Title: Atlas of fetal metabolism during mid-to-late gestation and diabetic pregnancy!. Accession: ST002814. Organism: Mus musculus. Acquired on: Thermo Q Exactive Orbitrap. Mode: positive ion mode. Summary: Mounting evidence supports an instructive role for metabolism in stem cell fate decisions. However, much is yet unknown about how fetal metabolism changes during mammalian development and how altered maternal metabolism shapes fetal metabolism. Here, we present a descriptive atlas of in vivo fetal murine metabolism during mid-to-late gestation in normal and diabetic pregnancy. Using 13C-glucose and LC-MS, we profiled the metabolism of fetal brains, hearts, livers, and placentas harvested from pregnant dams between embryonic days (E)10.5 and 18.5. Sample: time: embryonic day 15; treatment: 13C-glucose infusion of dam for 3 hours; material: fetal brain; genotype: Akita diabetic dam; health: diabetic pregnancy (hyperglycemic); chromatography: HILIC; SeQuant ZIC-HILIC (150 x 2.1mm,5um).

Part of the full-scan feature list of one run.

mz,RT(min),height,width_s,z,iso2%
280.0647,8.51,2.7e4,25,-,-
168.0646,8.51,2.6e4,19,-,-
192.0018,8.51,2.4e4,19,-,-
220.0802,8.51,2.3e4,19,-,-
298.0750,8.51,2.3e4,16,-,-
389.2733,8.51,2.2e4,32,-,-
146.0262,8.56,2.1e5,22,-,-
564.0947,8.56,1.6e5,13,-,-
375.0419,8.56,6.9e4,13,-,-
288.0462,8.56,5.1e4,19,-,-
324.1270,8.56,4.7e4,16,-,-
491.0296,8.56,3.8e4,16,-,-
413.0264,8.56,3.8e4,13,-,-
639.1205,8.56,3.4e4,19,-,-
367.1106,8.56,3.1e4,19,-,-
257.0405,8.56,3.1e4,16,-,-
262.0670,8.56,2.2e4,16,-,-
295.0942,8.56,1.9e4,13,-,-
165.1126,8.56,1.7e4,133,-,-
143.0387,8.56,1.5e4,38,-,-
561.1939,8.61,1.8e5,22,1,-
749.1035,8.61,1.7e5,16,1,-
235.0911,8.61,9.8e4,25,-,-
156.0963,8.61,7.1e4,28,-,-
142.0189,8.61,6.5e4,16,-,-
250.1019,8.61,4.0e4,25,-,-
125.0705,8.61,3.9e4,239,-,-
382.1320,8.61,3.3e4,19,-,-
516.0604,8.61,3.0e4,16,-,-
567.2136,8.61,2.5e4,16,-,-
296.0961,8.61,2.2e4,13,-,-
494.0783,8.67,2.3e5,16,1,-
323.1791,8.67,1.7e5,19,1,-
569.0522,8.67,1.6e5,22,1,-
262.1017,8.67,1.3e5,32,1,-
635.0964,8.67,1.1e5,16,-,-
710.0703,8.67,7.9e4,19,-,-
890.1216,8.67,7.1e4,13,-,-
142.0302,8.67,6.7e4,22,-,-
142.0037,8.67,5.3e4,16,-,-
